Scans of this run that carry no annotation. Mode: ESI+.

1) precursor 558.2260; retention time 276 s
{"msms": {"97.0297": 8, "119.0496": 10, "147.0443": 100, "148.0468": 12, "180.0656": 8, "190.1274": 9, "204.0932": 9, "221.1521": 7, "222.1077": 7, "230.1033": 19, "233.0821": 9, "238.0686": 9, "238.0889": 7, "248.1147": 48, "249.1163": 7, "266.1258": 9, "291.1223": 8, "293.1030": 29, "294.1096": 7, "304.1302": 7, "316.1404": 7, "376.1514": 7, "398.1807": 9, "400.1262": 10, "405.1897": 7, "406.1687": 8, "413.1334": 7, "427.1566": 7, "444.1789": 7, "488.2260": 8, "496.2096": 9, "528.2230": 8, "540.2108": 10, "543.2264": 8, "555.2871": 10, "556.2511": 22}}

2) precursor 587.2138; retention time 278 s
{"msms": {"107.0560": 11, "110.0600": 11, "119.0549": 13, "139.0549": 10, "147.0441": 100, "148.0464": 20, "166.0963": 11, "187.0799": 17, "211.0737": 10, "212.0563": 10, "213.0918": 17, "234.1104": 13, "249.1200": 11, "257.0881": 12, "259.0937": 14, "260.0787": 17, "264.1348": 11, "278.0862": 19, "285.1871": 13, "289.1205": 13, "293.1031": 44, "298.1239": 11, "302.1347": 16, "303.1702": 12, "317.0730": 11, "366.1663": 14, "384.1474": 10, "431.1493": 16, "470.2215": 11, "523.2133": 13, "545.2205": 11, "568.2449": 15, "572.2205": 13, "584.2926": 14, "585.2429": 18, "585.2974": 18}}

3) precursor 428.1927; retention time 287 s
{"msms": {"107.0480": 60, "111.0452": 100, "126.0608": 45, "149.0670": 43, "150.1318": 41, "166.0921": 41, "175.1087": 56, "181.0968": 43, "188.1062": 52, "189.0992": 59, "189.1462": 41, "191.1170": 43, "202.1060": 49, "212.1063": 41, "213.1235": 49, "215.0819": 54, "226.0841": 82, "226.1101": 63, "231.1200": 55, "232.1375": 43, "235.1128": 67, "248.1355": 40, "259.1375": 48, "263.1047": 45, "264.1469": 43, "275.1073": 43, "284.1280": 40, "300.1628": 61, "305.1487": 45, "323.1344": 42, "326.1415": 49, "337.1838": 50, "368.1634": 50, "374.1621": 40, "413.1799": 45, "426.2078": 75}}

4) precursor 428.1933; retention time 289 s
{"msms": {"107.0488": 36, "110.0570": 23, "119.0489": 23, "147.0443": 26, "160.0746": 22, "177.0552": 34, "186.0921": 28, "190.0904": 30, "193.1020": 25, "198.0876": 44, "200.1124": 33, "201.1016": 25, "205.0973": 30, "219.1119": 30, "225.1273": 28, "226.0819": 47, "227.0860": 28, "233.1101": 22, "244.1036": 29, "263.1057": 34, "268.1389": 30, "269.1179": 24, "271.1067": 23, "277.1264": 24, "281.0997": 34, "323.1358": 32, "340.1595": 40, "348.1224": 23, "367.1781": 26, "369.1480": 46, "370.1479": 28, "383.1489": 25, "383.1729": 31, "411.1688": 30, "426.2018": 41, "428.1927": 100}}

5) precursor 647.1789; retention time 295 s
{"msms": {"108.0539": 7, "111.0429": 10, "127.0431": 7, "138.0492": 6, "147.0433": 100, "148.0441": 15, "163.0976": 7, "165.0551": 8, "166.1308": 10, "182.0823": 7, "191.1197": 7, "194.1175": 7, "217.0405": 8, "221.1137": 9, "224.1003": 7, "241.1143": 9, "267.1306": 7, "268.1319": 7, "272.0887": 7, "287.1448": 11, "293.0997": 41, "294.1036": 8, "317.0590": 21, "322.1369": 6, "376.1410": 8, "456.2296": 8, "483.1488": 7, "492.1951": 9, "518.2084": 7, "527.2341": 7, "628.2902": 9, "630.2736": 8, "632.2306": 8, "644.2603": 7, "644.3257": 9, "645.2656": 10}}

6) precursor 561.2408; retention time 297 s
{"msms": {"111.0429": 19, "119.0490": 18, "147.0414": 40, "148.0528": 20, "161.0618": 15, "202.0766": 20, "227.1111": 16, "249.1172": 17, "250.1046": 15, "261.1295": 16, "265.1014": 17, "269.1465": 34, "277.1372": 17, "293.1128": 15, "303.1278": 16, "305.1086": 15, "308.1244": 17, "330.1432": 17, "362.1630": 21, "364.1503": 15, "365.1144": 15, "368.2185": 17, "374.1642": 17, "382.2056": 18, "386.2069": 15, "394.1956": 17, "395.1912": 20, "409.1516": 15, "435.2083": 17, "459.1608": 18, "475.2298": 15, "481.7341": 19, "499.7811": 17, "543.2555": 23, "559.2268": 44, "561.2416": 100}}

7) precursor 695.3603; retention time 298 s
{"msms": {"98.0934": 4, "147.0395": 7, "158.0875": 4, "163.0307": 4, "165.0566": 4, "221.1304": 10, "222.1107": 58, "223.1121": 14, "225.1033": 4, "236.1251": 6, "241.1109": 5, "244.1164": 4, "278.0994": 4, "293.0912": 8, "293.1845": 42, "294.1874": 8, "317.0633": 16, "318.0621": 4, "327.1918": 4, "337.1653": 4, "400.1665": 4, "429.1736": 4, "457.2348": 7, "474.2427": 4, "498.2120": 4, "531.3120": 5, "605.2325": 4, "615.2471": 4, "622.0286": 5, "650.2571": 4, "677.3253": 5, "678.2922": 4, "692.2739": 6, "692.3085": 4, "693.3004": 8, "695.3578": 100}}

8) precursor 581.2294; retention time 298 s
{"msms": {"83.0496": 3, "111.0432": 4, "119.0517": 3, "127.0386": 3, "129.0533": 2, "147.0429": 100, "148.0455": 10, "169.0456": 2, "173.0568": 3, "175.0861": 2, "185.0940": 4, "187.0778": 3, "189.1028": 2, "194.0760": 2, "199.1054": 2, "211.0737": 2, "213.0907": 5, "217.0951": 4, "223.0986": 2, "231.1013": 3, "237.1120": 3, "257.0780": 5, "271.1296": 3, "285.1490": 3, "289.1387": 45, "290.1404": 6, "291.1325": 2, "293.1003": 23, "294.1053": 7, "415.1855": 2, "435.1949": 2, "578.2529": 2, "579.2525": 5}}

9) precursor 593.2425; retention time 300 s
{"msms": {"83.0509": 11, "86.0585": 10, "111.0474": 11, "114.0997": 10, "119.0508": 13, "131.0659": 12, "147.0431": 100, "151.0804": 23, "202.1030": 12, "223.1155": 11, "228.1158": 13, "242.1023": 23, "254.1271": 10, "256.1241": 18, "262.1293": 11, "273.1270": 12, "273.1533": 14, "281.1392": 11, "293.0991": 20, "294.1263": 11, "300.1071": 12, "301.1505": 35, "317.0713": 11, "348.1372": 12, "350.1396": 11, "368.1554": 15, "378.1866": 11, "386.1406": 11, "387.1748": 13, "398.6521": 12, "430.1903": 14, "438.6616": 12, "577.2243": 12, "590.2346": 17, "591.2515": 48, "593.2416": 54}}

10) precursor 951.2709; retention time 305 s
{"msms": {"147.0435": 89, "148.0459": 11, "163.0362": 16, "167.0337": 43, "187.0907": 11, "200.1118": 11, "205.1682": 11, "209.0433": 78, "210.0478": 11, "275.0838": 22, "293.1005": 95, "294.1016": 28, "308.1636": 10, "309.0986": 17, "311.1754": 11, "317.0623": 86, "319.0720": 14, "331.0807": 100, "332.0825": 48, "333.0557": 11, "333.0805": 17, "333.0931": 14, "335.0741": 96, "336.0730": 22, "479.1154": 20, "493.1345": 12, "575.1873": 11, "644.7380": 10, "785.2316": 11, "787.2328": 11, "934.2720": 15, "948.2631": 14, "948.3267": 12, "949.2720": 18, "949.3832": 16, "949.4379": 12}}

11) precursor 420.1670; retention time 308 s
{"msms": {"96.0552": 4, "111.0430": 12, "119.0496": 11, "133.0447": 4, "145.0310": 4, "147.0425": 100, "148.0447": 12, "157.0827": 4, "160.0799": 5, "165.0532": 5, "174.1127": 4, "191.0946": 5, "219.0930": 5, "237.1216": 4, "239.1075": 5, "240.1246": 5, "246.1073": 4, "246.1553": 4, "251.1424": 6, "256.1455": 4, "269.1289": 5, "273.1622": 6, "275.1470": 4, "282.1405": 4, "288.1284": 4, "291.1299": 6, "295.1691": 4, "299.1198": 4, "301.1391": 5, "331.1538": 5, "373.1880": 4, "377.1707": 5, "392.1798": 4, "400.1505": 5, "402.2250": 5, "405.1418": 4}}

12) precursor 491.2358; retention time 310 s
{"msms": {"111.0427": 8, "119.0475": 8, "120.0783": 9, "133.0733": 8, "145.0592": 11, "147.0435": 67, "148.0470": 8, "162.0888": 8, "174.0873": 8, "177.0517": 14, "179.1146": 11, "181.0935": 15, "181.1328": 27, "189.0556": 8, "195.0771": 15, "199.1429": 100, "200.1444": 13, "216.1586": 9, "226.1205": 10, "235.1157": 8, "237.0927": 8, "238.1144": 10, "282.1269": 14, "287.1074": 9, "293.1007": 9, "303.1390": 9, "304.1664": 9, "308.1499": 9, "315.1507": 10, "325.1334": 10, "337.1590": 10, "363.1959": 8, "365.2185": 12, "392.1564": 9, "489.2380": 13, "489.2667": 10}}

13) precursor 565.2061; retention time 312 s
{"msms": {"95.0280": 10, "119.0488": 9, "127.0369": 12, "147.0433": 100, "148.0448": 19, "159.0948": 13, "163.0964": 11, "177.0537": 12, "178.0861": 10, "189.0559": 11, "190.0825": 10, "219.1135": 14, "222.0864": 9, "222.1236": 10, "248.1396": 12, "256.0795": 12, "261.1109": 10, "263.1459": 12, "269.1365": 10, "273.1437": 19, "293.0990": 23, "315.1117": 10, "317.0613": 11, "320.1674": 10, "323.1165": 9, "362.1700": 9, "364.1300": 9, "396.1309": 15, "404.7020": 9, "501.7398": 10, "520.2710": 9, "521.2375": 9, "533.2449": 9, "538.2211": 10, "548.2217": 9, "563.2706": 11}}

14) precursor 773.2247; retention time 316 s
{"msms": {"112.0472": 5, "127.0441": 5, "145.0775": 5, "147.0430": 34, "174.0867": 7, "190.0930": 5, "192.0577": 5, "194.0723": 6, "222.1242": 5, "229.0755": 5, "237.0872": 5, "252.1296": 5, "257.0781": 7, "269.1635": 6, "277.0992": 7, "283.1526": 6, "288.0924": 5, "293.0934": 12, "294.1081": 5, "301.0720": 6, "317.0643": 100, "318.0697": 24, "319.0689": 7, "320.1346": 5, "332.0875": 5, "339.1076": 5, "355.1451": 5, "356.1251": 5, "461.1850": 5, "755.2242": 5, "755.3145": 5, "757.3746": 5, "770.2699": 5, "770.3325": 6, "771.2072": 8, "771.3844": 7}}

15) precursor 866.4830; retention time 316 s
{"msms": {"111.0434": 38, "146.0491": 17, "147.0428": 46, "148.0466": 27, "166.0993": 19, "182.0837": 19, "184.0665": 17, "236.1014": 18, "265.1498": 16, "281.1475": 16, "287.0539": 16, "293.1000": 23, "293.1532": 16, "304.1216": 23, "304.1555": 17, "310.1202": 18, "317.0656": 45, "383.2762": 16, "386.1219": 16, "439.1778": 16, "482.1803": 19, "497.3168": 18, "515.7037": 19, "523.2356": 25, "579.1493": 16, "617.3040": 18, "629.7662": 18, "640.6105": 17, "652.3376": 17, "700.2187": 17, "820.2892": 18, "833.3235": 22, "848.3198": 16, "850.3667": 27, "864.3545": 34, "866.4928": 100}}

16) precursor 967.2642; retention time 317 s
{"msms": {"139.0310": 9, "139.0450": 8, "141.0561": 10, "147.0435": 96, "148.0467": 10, "167.0327": 43, "167.0859": 7, "168.0382": 7, "169.0462": 11, "177.0527": 40, "178.0563": 10, "185.0425": 37, "186.0463": 7, "193.0460": 17, "203.0707": 6, "207.0638": 12, "231.0985": 8, "238.0750": 6, "257.0752": 8, "261.1226": 9, "275.0912": 10, "287.0864": 7, "293.0982": 100, "294.1039": 21, "295.1097": 9, "317.0629": 30, "318.0715": 9, "319.0768": 12, "323.1108": 35, "324.1150": 12, "333.0942": 6, "485.1806": 6, "922.3594": 7, "933.3299": 7, "965.2854": 6, "965.3723": 8}}

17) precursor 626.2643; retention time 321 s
{"msms": {"110.0627": 14, "125.9896": 20, "147.0439": 27, "167.0426": 11, "167.1068": 15, "182.0737": 11, "211.0874": 11, "222.1174": 12, "233.1068": 11, "250.1518": 12, "258.1323": 13, "260.0956": 11, "282.1150": 12, "293.1080": 12, "317.0723": 11, "319.1250": 11, "327.1319": 11, "329.9661": 14, "335.1306": 13, "380.1661": 11, "406.1706": 14, "407.1435": 17, "466.1094": 14, "470.2112": 14, "479.0114": 12, "486.1593": 11, "512.4868": 11, "541.0127": 20, "542.0010": 14, "571.2332": 14, "590.2632": 11, "622.0327": 22, "623.0334": 100, "623.2300": 13, "624.0342": 53, "624.2639": 15}}

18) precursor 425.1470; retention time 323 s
{"msms": {"93.0326": 6, "107.0464": 10, "110.0696": 7, "111.0445": 10, "114.1071": 6, "119.0437": 7, "126.9537": 6, "147.0440": 100, "148.0485": 9, "152.1042": 6, "161.0775": 6, "170.0766": 8, "185.1019": 6, "188.0645": 7, "195.1144": 9, "196.9088": 6, "197.1199": 6, "200.1234": 7, "203.1244": 8, "212.1027": 8, "214.0884": 8, "221.1402": 7, "228.0988": 6, "249.1187": 6, "251.1402": 6, "280.1029": 7, "291.1419": 12, "292.1203": 6, "301.1521": 6, "316.1088": 6, "331.9041": 6, "346.1648": 10, "358.1657": 6, "363.1609": 6, "406.2194": 6, "423.2123": 9}}

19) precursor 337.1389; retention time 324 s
{"msms": {"82.0719": 9, "84.0482": 22, "94.0730": 11, "95.0475": 9, "96.0462": 9, "101.0600": 9, "108.0512": 19, "113.1046": 9, "114.0538": 100, "123.0884": 10, "126.1038": 9, "132.0424": 10, "133.0601": 9, "134.0569": 10, "134.0947": 15, "136.0874": 9, "142.0488": 92, "143.0526": 17, "148.0785": 11, "149.1041": 12, "160.0502": 10, "160.9871": 12, "174.0559": 10, "180.0993": 36, "186.0887": 9, "194.1063": 11, "207.1072": 10, "215.0803": 11, "220.1435": 10, "232.1212": 14, "241.1272": 9, "245.1294": 11, "249.1024": 11, "289.1137": 12, "290.1451": 10, "319.1263": 10}}

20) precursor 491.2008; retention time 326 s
{"msms": {"95.0473": 3, "97.0273": 5, "107.0554": 3, "108.0657": 3, "111.0434": 4, "119.0504": 4, "127.0428": 4, "129.0578": 5, "135.0955": 6, "147.0430": 100, "148.0462": 18, "149.0496": 4, "163.0845": 7, "163.1251": 4, "169.0559": 3, "173.0589": 5, "176.0716": 3, "181.0947": 10, "182.0842": 4, "190.1185": 5, "197.0655": 4, "199.1067": 35, "213.0992": 4, "214.0945": 3, "229.1234": 4, "241.1458": 4, "247.1388": 4, "275.0966": 3, "284.1193": 3, "286.1402": 3, "293.0977": 10, "294.1099": 3, "310.1049": 3, "398.3470": 6, "402.1915": 5, "473.2061": 4}}

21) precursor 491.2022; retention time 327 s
{"msms": {"109.0311": 14, "120.0729": 14, "121.0927": 15, "123.0479": 13, "130.0521": 13, "139.0375": 19, "144.0763": 18, "147.0423": 100, "151.0393": 14, "163.0373": 14, "164.0761": 15, "181.0971": 19, "185.0957": 14, "186.0663": 14, "199.1010": 21, "202.1299": 15, "210.1208": 16, "245.0963": 13, "270.1241": 13, "272.1381": 14, "274.1286": 15, "276.0832": 13, "293.1011": 13, "301.1082": 13, "302.1030": 15, "317.0755": 13, "319.1565": 15, "343.1758": 13, "356.2429": 14, "361.1799": 15, "365.1700": 18, "368.6829": 14, "381.1309": 18, "406.1560": 13, "431.1941": 18, "489.2140": 16}}

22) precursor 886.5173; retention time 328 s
{"msms": {"122.9244": 3, "126.0972": 2, "130.0629": 2, "147.0421": 5, "190.0966": 2, "250.1047": 2, "267.1807": 2, "293.0995": 4, "309.8494": 2, "317.0630": 5, "331.0904": 2, "342.1393": 2, "379.1666": 3, "381.2020": 2, "399.1354": 3, "453.2033": 2, "486.2383": 2, "529.2341": 3, "551.7143": 2, "670.2379": 2, "718.2447": 2, "739.8716": 2, "770.3641": 3, "772.6782": 2, "774.2514": 2, "777.4222": 2, "813.3032": 2, "844.3630": 2, "849.8602": 2, "869.3720": 2, "872.3176": 3, "882.4690": 4, "883.4985": 4, "884.3492": 2, "884.4917": 30, "886.5124": 100}}

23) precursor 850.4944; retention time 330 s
{"msms": {"138.9486": 1, "147.0410": 2, "148.0512": 1, "174.0948": 1, "177.1060": 1, "194.0945": 1, "202.1359": 1, "210.0988": 1, "246.0912": 1, "247.0642": 1, "258.1400": 1, "293.1106": 1, "293.1430": 1, "317.0590": 1, "414.1761": 1, "475.2312": 1, "492.1939": 1, "493.1400": 1, "520.2513": 1, "522.1249": 1, "527.1346": 1, "612.1838": 1, "651.2314": 1, "682.9620": 1, "692.2585": 1, "831.3660": 1, "833.2627": 1, "835.7939": 1, "842.6832": 1, "846.5085": 1, "848.2674": 1, "848.3427": 1, "850.4916": 100}}

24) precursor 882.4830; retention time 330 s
{"msms": {"86.0626": 1, "109.0728": 1, "111.0474": 2, "113.0943": 2, "116.0740": 2, "117.0702": 1, "125.1018": 2, "129.0535": 2, "209.1069": 1, "213.0936": 1, "262.1810": 1, "266.1431": 1, "293.1005": 2, "315.1116": 2, "317.0698": 3, "318.0670": 2, "319.1518": 2, "342.1104": 2, "427.2204": 2, "436.2144": 2, "465.1643": 2, "551.6544": 2, "586.7402": 1, "613.8445": 1, "674.3015": 2, "711.8089": 1, "750.2988": 2, "752.2837": 1, "865.3355": 1, "875.8015": 1, "878.4797": 2, "879.3780": 2, "879.9819": 2, "880.4551": 5, "880.5781": 2, "882.4839": 100}}

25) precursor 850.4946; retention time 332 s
{"msms": {"89.0394": 4, "147.0434": 12, "164.0727": 3, "166.0798": 3, "177.0606": 3, "182.1091": 5, "192.1146": 3, "203.1239": 3, "220.0579": 3, "282.2084": 3, "293.1038": 7, "317.0602": 6, "323.1786": 3, "328.1699": 3, "355.1000": 3, "446.1964": 4, "450.1786": 4, "493.2484": 3, "525.2148": 3, "540.2462": 4, "579.9501": 4, "616.2020": 4, "677.2327": 3, "693.2985": 3, "725.3191": 4, "730.3741": 3, "765.2584": 3, "769.5016": 3, "771.2307": 4, "772.0223": 3, "774.8093": 3, "794.3187": 3, "830.3207": 4, "839.8463": 3, "848.4451": 3, "850.4944": 100}}

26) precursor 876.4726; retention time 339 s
{"msms": {"120.0822": 4, "124.0757": 3, "133.0589": 4, "147.0363": 4, "159.0893": 3, "173.1103": 3, "177.1071": 3, "182.0866": 4, "223.1625": 4, "233.1587": 3, "241.0286": 3, "245.0926": 3, "255.1106": 3, "282.1311": 3, "290.1697": 3, "293.1140": 4, "317.0614": 5, "320.2180": 3, "352.1790": 3, "379.1667": 3, "396.1525": 3, "410.1492": 4, "438.2386": 3, "479.2063": 3, "558.6295": 2, "629.6644": 3, "710.3341": 3, "762.6519": 3, "763.7231": 3, "770.1216": 3, "821.3641": 3, "836.8165": 3, "853.9636": 3, "862.5907": 3, "874.3480": 3, "876.4746": 100}}

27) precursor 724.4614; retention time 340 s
{"msms": {"95.0826": 1, "104.0660": 1, "127.0376": 1, "147.0453": 1, "187.1149": 1, "243.0984": 1, "247.1266": 1, "272.1384": 1, "311.1102": 1, "342.6768": 1, "352.0994": 1, "385.1374": 1, "412.1613": 1, "413.2399": 1, "504.2520": 1, "518.2699": 1, "521.1670": 1, "528.1301": 1, "528.1757": 1, "529.2456": 1, "532.7186": 1, "564.2789": 1, "605.2839": 1, "622.0245": 1, "693.8442": 1, "711.6229": 1, "712.4149": 1, "713.3081": 1, "714.2191": 1, "719.3604": 1, "720.7582": 1, "721.3451": 1, "722.2792": 1, "722.3340": 1, "722.4448": 1, "724.4621": 100}}

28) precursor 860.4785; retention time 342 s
{"msms": {"101.0682": 8, "110.0730": 6, "111.0440": 7, "125.0746": 7, "141.1063": 6, "147.0458": 27, "148.0391": 7, "174.0877": 7, "194.1150": 8, "196.0953": 8, "207.0723": 8, "221.1023": 6, "222.0562": 5, "228.1508": 6, "240.1392": 7, "275.1383": 7, "278.1279": 7, "281.1470": 5, "290.1599": 7, "293.0980": 6, "310.1020": 6, "317.0648": 7, "331.0915": 6, "404.1893": 6, "435.1674": 7, "452.1464": 7, "464.2208": 6, "479.1795": 6, "522.1873": 5, "567.1782": 7, "707.3016": 5, "727.9092": 8, "815.5798": 6, "817.3525": 6, "858.6536": 6, "860.4765": 100}}

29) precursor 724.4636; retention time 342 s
{"msms": {"98.0742": 13, "104.0748": 14, "105.0740": 13, "110.0948": 12, "142.1498": 13, "147.0430": 13, "162.0979": 19, "175.0319": 15, "177.0594": 18, "202.1105": 16, "236.1609": 16, "255.0886": 13, "261.1325": 13, "286.1164": 14, "293.0988": 13, "303.1168": 15, "317.0707": 23, "334.1508": 13, "351.1901": 14, "383.1578": 14, "394.1439": 15, "411.1880": 13, "417.1214": 12, "468.1834": 16, "522.1976": 13, "578.2988": 12, "579.2603": 12, "581.2303": 14, "605.1998": 13, "622.0250": 28, "624.0263": 13, "678.3463": 13, "722.3348": 24, "722.3813": 16, "722.4501": 38, "724.4612": 100}}

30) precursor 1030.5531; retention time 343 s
{"msms": {"112.0857": 10, "116.0761": 8, "127.0413": 10, "147.0783": 10, "151.0908": 9, "166.0907": 9, "193.0609": 9, "277.1272": 12, "282.0878": 8, "316.1747": 13, "317.0664": 12, "335.2528": 9, "379.1244": 11, "379.1592": 10, "380.3372": 12, "395.1205": 9, "411.1098": 11, "417.2268": 11, "443.2481": 10, "475.6949": 9, "543.4931": 9, "545.1771": 9, "560.2147": 10, "563.2025": 11, "732.1584": 10, "774.3159": 10, "839.8165": 9, "968.4648": 9, "985.3252": 9, "999.3920": 9, "1009.4045": 9, "1022.3605": 9, "1027.3680": 14, "1028.1095": 11, "1028.5359": 12, "1030.5559": 100}}

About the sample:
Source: Solanum tuberosum
Acquired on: maXis Impact
Study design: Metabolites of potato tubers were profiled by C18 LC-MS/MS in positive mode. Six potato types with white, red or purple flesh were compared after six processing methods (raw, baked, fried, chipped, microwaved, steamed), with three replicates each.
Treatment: Chips
Method: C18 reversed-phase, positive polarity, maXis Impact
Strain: All Blue
Material: potato tuber
Flesh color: Purple
Study: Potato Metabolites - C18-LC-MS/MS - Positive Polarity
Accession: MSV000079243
